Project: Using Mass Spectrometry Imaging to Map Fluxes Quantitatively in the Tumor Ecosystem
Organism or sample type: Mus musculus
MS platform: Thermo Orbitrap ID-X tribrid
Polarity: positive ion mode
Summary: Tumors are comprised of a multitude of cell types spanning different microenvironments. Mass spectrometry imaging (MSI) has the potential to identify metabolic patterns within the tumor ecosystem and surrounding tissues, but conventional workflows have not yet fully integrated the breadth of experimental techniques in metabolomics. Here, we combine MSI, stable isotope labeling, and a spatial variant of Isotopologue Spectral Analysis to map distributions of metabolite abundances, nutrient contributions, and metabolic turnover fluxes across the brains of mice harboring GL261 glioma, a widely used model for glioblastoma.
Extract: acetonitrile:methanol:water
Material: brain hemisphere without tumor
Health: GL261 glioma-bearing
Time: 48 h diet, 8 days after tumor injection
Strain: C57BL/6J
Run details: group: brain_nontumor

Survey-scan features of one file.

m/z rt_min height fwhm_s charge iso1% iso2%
128.953 11.79 2.6e3 61 - - -
236.149 11.79 2.3e3 43 - - -
138.055 11.79 2.2e3 61 - - -
157.028 11.82 5.4e3 41 - - -
235.913 11.82 5.1e3 57 - - -
145.985 11.82 5.1e3 10 - - -
93.045 11.82 4.2e3 29 - - -
103.131 11.82 2.3e3 14 - - -
115.123 11.86 3.5e3 61 - - -
214.253 11.86 2.5e3 24 - - -
146.081 11.86 2.4e3 66 - - -
103.956 11.89 7.3e3 57 - - -
84.044 11.89 4.3e3 8 - - -
160.097 11.89 2.3e3 47 - - -
145.134 11.92 1.4e4 23 - - -
80.049 11.92 1.1e4 23 - - -
112.051 11.92 9.5e3 45 - - -
116.002 11.92 4.9e3 27 - - -
86.096 11.92 4.7e3 14 - - -
145.985 11.92 4.6e3 12 - - -
123.080 11.92 4.6e3 20 - - -
90.055 11.92 4.5e3 10 - - -
125.071 11.92 4.1e3 22 - - -
137.046 11.92 3.6e3 65 - - -
239.149 11.92 3.2e3 168 - - -
136.076 11.92 2.9e3 86 - - -
174.128 11.92 2.8e3 20 - - -
196.133 11.92 2.4e3 25 - - -
427.378 11.92 2.3e3 104 - - -
269.107 11.92 2.2e3 22 - - -
212.092 11.95 5.0e4 16 - - -
79.042 11.95 4.6e4 22 - - -
87.044 11.95 1.1e4 18 - - -
88.076 11.95 5.8e3 26 - - -
154.086 11.95 5.7e3 16 - - -
115.087 11.95 5.7e3 10 - - -
101.071 11.95 3.8e3 41 - - -
148.060 11.95 3.6e3 24 - - -
125.107 11.95 3.5e3 55 - - -
126.091 11.95 3.1e3 18 - - -
97.076 11.95 3.0e3 31 - - -
195.088 11.95 2.8e3 24 - - -
592.825 11.95 2.5e3 70 - - -
588.827 11.95 2.4e3 55 - - -
111.080 11.95 2.1e3 24 - - -
190.107 11.99 9.7e3 80 - - -
114.091 11.99 8.7e3 27 - - -
93.040 11.99 6.7e3 39 - - -
139.018 11.99 5.4e3 35 - - -
91.054 11.99 5.1e3 16 - - -
141.051 11.99 4.3e3 18 - - -
113.071 11.99 4.2e3 74 - - -
109.076 11.99 3.8e3 45 - - -
147.113 11.99 3.7e3 20 - - -
177.102 11.99 2.9e3 24 - - -
150.077 11.99 2.5e3 112 - - -
551.885 11.99 2.3e3 47 - - -
193.998 12.02 4.6e4 117 - - -
160.076 12.02 2.7e4 29 1 10 -
121.086 12.02 1.1e4 25 - - -
83.060 12.02 7.8e3 16 - - -
157.028 12.02 7.6e3 12 - - -
137.060 12.02 7.6e3 20 - - -
396.887 12.02 6.5e3 76 - - -
132.102 12.02 6.2e3 43 - - -
84.044 12.02 5.2e3 27 - - -
97.991 12.02 5.1e3 18 - - -
111.092 12.02 4.9e3 14 - - -
173.081 12.02 4.0e3 33 - - -
237.938 12.02 3.8e3 228 - - -
397.993 12.02 3.2e3 35 - - -
270.148 12.05 8.1e3 178 - - -
130.050 12.05 5.2e3 96 - - -
99.055 12.05 5.0e3 24 - - -
418.870 12.05 2.5e3 123 - - -
395.891 12.05 2.5e3 65 - - -
629.838 12.05 2.5e3 168 - - -
352.928 12.08 3.2e4 22 - - -
236.934 12.08 6.5e3 27 - - -
75.100 12.08 2.9e3 12 - - -
375.921 12.08 2.5e3 61 - - -
80.049 12.12 1.1e4 51 - - -
104.037 12.12 8.1e3 51 - - -
100.076 12.12 7.7e3 16 - - -
131.118 12.12 6.6e3 10 - - -
141.051 12.12 5.2e3 12 - - -
103.075 12.12 5.1e3 10 - - -
97.991 12.12 5.0e3 10 - - -
184.073 12.12 4.6e3 53 - - -
111.055 12.12 4.3e3 33 - - -
118.086 12.12 3.4e3 43 - - -
92.032 12.12 2.2e3 26 - - -
259.975 12.12 2.2e3 30 - - -
169.086 12.12 2.1e3 47 - - -
202.180 12.15 1.8e4 30 - - -
177.975 12.15 1.0e4 8 - - -
132.077 12.15 7.0e3 33 - - -
214.927 12.15 5.1e3 20 - - -
134.012 12.15 5.0e3 47 - - -
148.060 12.15 3.0e3 27 - - -
129.066 12.15 2.9e3 82 - - -
104.107 12.15 2.5e3 14 - - -
173.478 12.18 1.1e4 20 - - -
168.069 12.18 2.8e3 29 - - -
236.934 12.22 6.0e3 22 - - -
93.045 12.22 3.3e3 29 - - -
178.975 12.25 1.3e4 31 - - -
152.071 12.25 5.9e3 31 - - -
162.009 12.25 4.4e3 20 - - -
113.071 12.25 3.6e3 10 - - -
90.055 12.25 2.3e3 10 - - -
79.042 12.28 3.6e4 94 - - -
131.118 12.28 7.0e3 10 - - -
132.102 12.28 6.8e3 16 - - -
72.081 12.28 6.3e3 28 - - -
103.075 12.28 6.1e3 18 - - -
157.028 12.28 5.6e3 10 - - -
154.086 12.28 4.9e3 31 - - -
170.117 12.28 4.7e3 18 - - -
199.180 12.28 3.9e3 47 - - -
102.055 12.28 3.9e3 18 - - -
173.081 12.28 3.7e3 10 - - -
75.100 12.28 3.5e3 18 - - -
147.113 12.28 3.3e3 37 - - -
100.024 12.28 2.7e3 114 - - -
78.009 12.28 2.6e3 80 - - -
151.087 12.28 2.2e3 29 - - -
83.060 12.31 6.1e3 20 - - -
116.002 12.31 5.1e3 18 - - -
91.054 12.31 4.4e3 14 - - -
86.096 12.31 4.4e3 18 - - -
69.033 12.31 3.1e3 45 - - -
90.091 12.35 2.1e4 213 - - -
132.077 12.35 1.4e4 6 - - -
100.076 12.35 7.1e3 20 - - -
86.060 12.35 6.3e3 31 - - -
88.076 12.35 6.2e3 37 - - -
99.055 12.35 5.4e3 12 - - -
214.927 12.35 5.0e3 10 - - -
123.080 12.35 3.8e3 20 - - -
190.107 12.38 1.1e4 22 - - -
158.154 12.38 6.8e3 27 - - -
105.055 12.38 4.4e3 51 - - -
130.086 12.38 3.6e3 37 - - -
471.884 12.38 2.8e3 33 - - -
258.145 12.38 2.2e3 51 - - -
214.144 12.38 2.1e3 26 - - -
116.002 12.41 5.1e3 20 - - -
145.985 12.41 4.6e3 18 - - -
204.088 12.41 2.3e3 10 - - -
240.142 12.48 5.2e3 51 - - -
89.060 12.48 4.8e3 12 - - -
91.054 12.48 4.6e3 8 - - -
97.991 12.48 4.5e3 20 - - -
204.088 12.48 2.8e3 12 - - -
141.066 12.48 2.3e3 10 - - -
403.232 12.48 2.2e3 29 - - -
352.928 12.51 2.7e4 16 - - -
214.091 12.51 2.5e4 74 - - -
121.086 12.51 1.0e4 14 - - -
132.102 12.51 8.8e3 45 - - -
112.050 12.51 8.1e3 10 - - -
158.154 12.51 6.4e3 10 - - -
374.895 12.51 3.3e3 27 - - -
103.075 12.54 6.4e3 14 - - -
170.117 12.54 4.5e3 25 - - -
173.081 12.54 4.3e3 22 - - -
596.820 12.54 2.5e3 24 - - -
400.244 12.54 2.1e3 8 - - -
552.857 12.58 7.2e3 82 - - -
239.135 12.58 4.6e3 65 - - -
163.133 12.58 4.3e3 57 - - -
93.040 12.58 4.1e3 14 - - -
155.070 12.58 3.7e3 69 - - -
196.080 12.58 2.6e3 51 - - -
81.045 12.61 3.3e4 98 - - -
139.018 12.61 5.2e3 18 - - -
214.927 12.61 4.7e3 18 - - -
84.044 12.61 4.4e3 37 - - -
159.113 12.61 4.1e3 45 - - -
152.082 12.61 3.7e3 63 - - -
105.070 12.61 3.6e3 80 - - -
124.087 12.61 2.4e3 43 - - -
174.077 12.61 2.3e3 16 - - -
87.044 12.64 1.7e4 63 - - -
112.051 12.64 1.0e4 10 - - -
190.107 12.64 9.8e3 10 - - -
191.091 12.64 9.7e3 67 - - -
114.091 12.64 8.0e3 18 - - -
131.118 12.64 7.5e3 8 - - -
95.060 12.64 6.4e3 51 - - -
105.045 12.64 6.3e3 10 - - -
157.028 12.64 6.1e3 24 - - -
86.060 12.64 6.1e3 20 - - -
199.180 12.64 4.4e3 68 - - -
148.060 12.64 4.2e3 20 - - -
97.991 12.64 4.1e3 35 - - -
113.071 12.64 3.9e3 16 - - -
236.909 12.64 3.7e3 49 - - -
194.117 12.64 3.5e3 63 - - -
69.033 12.64 3.2e3 20 - - -
195.088 12.64 3.2e3 39 - - -
90.055 12.64 2.9e3 58 - - -
132.965 12.64 2.5e3 29 - - -
159.061 12.64 2.5e3 119 - - -
202.180 12.67 2.0e4 102 - - -
103.956 12.67 6.5e3 10 - - -
105.055 12.67 5.6e3 23 - - -
173.081 12.67 5.3e3 27 - - -
96.044 12.67 4.3e3 8 - - -
75.100 12.67 3.8e3 18 - - -
127.050 12.67 2.9e3 47 - - -
355.954 12.67 2.8e3 49 - - -
156.102 12.67 2.5e3 43 - - -
204.089 12.67 2.4e3 23 - - -
336.897 12.67 2.2e3 14 - - -
196.133 12.67 2.1e3 23 - - -
74.096 12.71 2.7e4 49 - - -
352.929 12.71 2.5e4 19 - - -
121.086 12.71 1.0e4 18 - - -
236.934 12.71 6.1e3 25 - - -
113.107 12.71 5.2e3 21 - - -
203.139 12.71 4.4e3 59 - - -
100.039 12.71 3.0e3 61 - - -
111.080 12.71 2.9e3 41 - - -
435.930 12.71 2.3e3 35 - - -
376.893 12.74 1.3e4 117 - - -
178.975 12.74 1.2e4 31 - - -
194.082 12.74 6.2e3 69 - - -
111.055 12.74 5.4e3 14 - - -
116.002 12.74 5.1e3 12 - - -
96.044 12.74 4.9e3 33 - - -
141.051 12.74 4.7e3 49 - - -
152.071 12.74 4.5e3 18 - - -
195.123 12.74 4.5e3 82 - - -
147.113 12.74 4.5e3 31 - - -
412.864 12.74 4.5e3 39 - - -
144.066 12.74 3.9e3 49 - - -
161.096 12.74 3.0e3 57 - - -
313.176 12.74 2.7e3 47 - - -
200.128 12.74 2.6e3 102 - - -
588.838 12.74 2.4e3 31 - - -
400.244 12.74 2.4e3 25 - - -
257.149 12.74 2.2e3 49 - - -
194.085 12.77 4.3e4 80 - - -
190.107 12.77 1.2e4 8 - - -
236.950 12.77 9.7e3 88 - - -
114.091 12.77 7.9e3 8 - - -
100.076 12.77 7.2e3 33 - - -
86.096 12.77 4.9e3 12 - - -
214.927 12.77 4.9e3 12 - - -
215.094 12.77 2.5e3 57 - - -
151.087 12.77 2.3e3 35 - - -
432.847 12.77 2.2e3 100 - - -
239.139 12.80 3.6e4 74 - - -
277.977 12.80 3.6e4 84 - - -
259.966 12.80 1.6e4 74 - - -
258.920 12.80 1.5e4 223 - - -
99.055 12.80 6.4e3 16 - - -
115.087 12.80 5.9e3 65 - - -
574.839 12.80 5.7e3 45 - - -
393.920 12.80 5.6e3 65 - - -
157.028 12.80 5.2e3 12 - - -
130.966 12.80 5.1e3 21 - - -
354.908 12.80 4.9e3 47 - - -
91.054 12.80 4.1e3 29 - - -
105.954 12.80 4.0e3 111 - - -
111.092 12.80 4.0e3 27 - - -
125.071 12.80 3.9e3 12 - - -
244.190 12.80 3.9e3 23 - - -
98.060 12.80 2.8e3 118 - - -
280.994 12.80 2.6e3 31 - - -
154.061 12.80 2.5e3 53 - - -
228.123 12.80 2.4e3 18 - - -
295.937 12.80 2.4e3 25 - - -
104.071 12.84 2.6e4 236 - - -
130.159 12.84 1.3e4 76 - - -
112.050 12.84 1.1e4 10 - - -
86.060 12.84 8.2e3 39 - - -
139.123 12.84 8.1e3 23 - - -
202.924 12.84 7.8e3 27 - - -
158.154 12.84 7.3e3 19 - - -
103.075 12.84 6.7e3 18 - - -
116.071 12.84 6.5e3 61 - - -
83.060 12.84 6.4e3 19 - - -
89.060 12.84 5.6e3 23 - - -
132.077 12.84 5.2e3 21 - - -
172.116 12.84 4.7e3 39 - - -
656.775 12.84 4.2e3 43 - - -
102.055 12.84 4.1e3 21 - - -
93.045 12.84 4.0e3 60 - - -
118.086 12.84 3.9e3 21 - - -
123.040 12.84 3.5e3 53 - - -
152.057 12.84 3.4e3 67 - - -
284.197 12.84 3.2e3 92 - - -
75.055 12.84 3.0e3 21 - - -
74.060 12.84 2.9e3 23 - - -
212.087 12.84 2.8e3 25 - - -
277.926 12.84 2.7e3 21 - - -
146.081 12.84 2.6e3 53 - - -
70.065 12.84 2.6e3 18 - - -
616.795 12.84 2.5e3 37 - - -
454.870 12.84 2.1e3 47 - - -
202.228 12.87 1.7e4 200 - - -
128.953 12.87 1.0e4 16 - - -
114.091 12.87 9.6e3 21 - - -
188.070 12.87 5.7e3 23 - - -
123.080 12.87 5.4e3 49 - - -
412.873 12.87 5.0e3 123 - - -
126.055 12.87 4.8e3 23 - - -
214.099 12.87 3.7e3 74 - - -
151.096 12.87 3.6e3 53 - - -
434.855 12.87 3.1e3 43 - - -
198.124 12.87 2.9e3 18 - - -
228.196 12.87 2.3e3 41 - - -
236.149 12.87 2.2e3 59 - - -
145.986 12.90 7.0e3 27 - - -
99.055 12.90 5.2e3 8 - - -
111.055 12.90 4.6e3 37 - - -
116.002 12.90 3.9e3 8 - - -
193.134 12.90 3.6e3 35 - - -
125.107 12.90 3.4e3 47 - - -
179.061 12.90 3.0e3 53 - - -
186.076 12.90 2.6e3 21 - - -
572.863 12.93 2.7e4 205 - - -
276.930 12.93 2.2e4 226 - - -
438.855 12.93 2.0e4 51 - - -
146.978 12.93 1.7e4 16 - - -
596.809 12.93 1.5e4 160 - - -
220.932 12.93 1.3e4 12 - - -
190.107 12.93 1.1e4 16 - - -
298.912 12.93 1.0e4 25 - - -
398.875 12.93 9.7e3 53 - - -
770.809 12.93 8.9e3 12 - - -
460.837 12.93 8.6e3 18 - - -
748.827 12.93 8.5e3 115 - - -
420.857 12.93 7.4e3 25 - - -
105.045 12.93 5.3e3 8 - - -
618.791 12.93 5.0e3 18 - - -
538.815 12.93 4.6e3 16 - - -
498.822 12.93 4.6e3 45 - - -
596.821 12.93 3.9e3 16 - - -
277.972 12.93 3.8e3 67 - - -
794.754 12.93 3.7e3 33 - - -
365.207 12.93 3.5e3 98 - - -
418.869 12.93 3.2e3 25 - - -
434.846 12.93 2.9e3 12 - - -
112.039 12.93 2.1e3 12 - - -
235.966 12.97 1.2e4 82 - - -
112.051 12.97 1.0e4 14 - - -
131.118 12.97 7.9e3 25 - - -
158.154 12.97 6.3e3 8 - - -
241.155 12.97 5.0e3 51 - - -
792.791 12.97 4.8e3 10 - - -
125.071 12.97 4.5e3 37 - - -
816.737 12.97 3.4e3 19 - - -
258.891 12.97 3.1e3 37 - - -
189.123 12.97 2.8e3 86 - - -
149.060 12.97 2.7e3 59 - - -
190.067 12.97 2.6e3 80 - - -
134.081 12.97 2.5e3 33 - - -
96.081 12.97 2.4e3 27 - - -
418.881 13.00 5.1e4 14 - - -
123.964 13.00 2.0e4 65 - - -
594.845 13.00 1.8e4 18 - - -
280.902 13.00 1.1e4 29 - - -
103.956 13.00 8.5e3 49 - - -
80.049 13.00 8.3e3 8 - - -
320.894 13.00 8.3e3 14 - - -
88.076 13.00 7.2e3 21 - - -
233.915 13.00 6.6e3 64 - - -
105.055 13.00 6.2e3 8 - - -
302.884 13.00 6.2e3 12 - - -
188.070 13.00 6.2e3 23 - - -
95.060 13.00 5.6e3 10 - - -
132.077 13.00 5.6e3 12 - - -
99.067 13.00 5.3e3 18 - - -
89.060 13.00 5.0e3 12 - - -
478.848 13.00 4.9e3 18 - - -
658.783 13.00 4.6e3 12 - - -
276.196 13.00 4.4e3 39 - - -
264.893 13.00 4.3e3 29 - - -
170.118 13.00 4.3e3 23 - - -
116.143 13.00 3.7e3 92 - - -
158.081 13.00 3.3e3 59 - - -
126.066 13.00 3.2e3 80 - - -
203.231 13.00 2.9e3 63 - - -
149.023 13.00 2.9e3 201 - - -
838.719 13.00 2.8e3 10 - - -
440.853 13.00 2.8e3 12 - - -
161.050 13.00 2.8e3 51 - - -
138.055 13.00 2.7e3 74 - - -
97.065 13.00 2.5e3 55 - - -
75.055 13.00 2.2e3 18 - - -
440.863 13.03 3.9e4 12 - - -
145.134 13.03 1.5e4 92 - - -
616.827 13.03 1.4e4 14 - - -
660.791 13.03 1.1e4 8 - - -
638.809 13.03 1.1e4 10 - - -
540.822 13.03 7.8e3 10 - - -
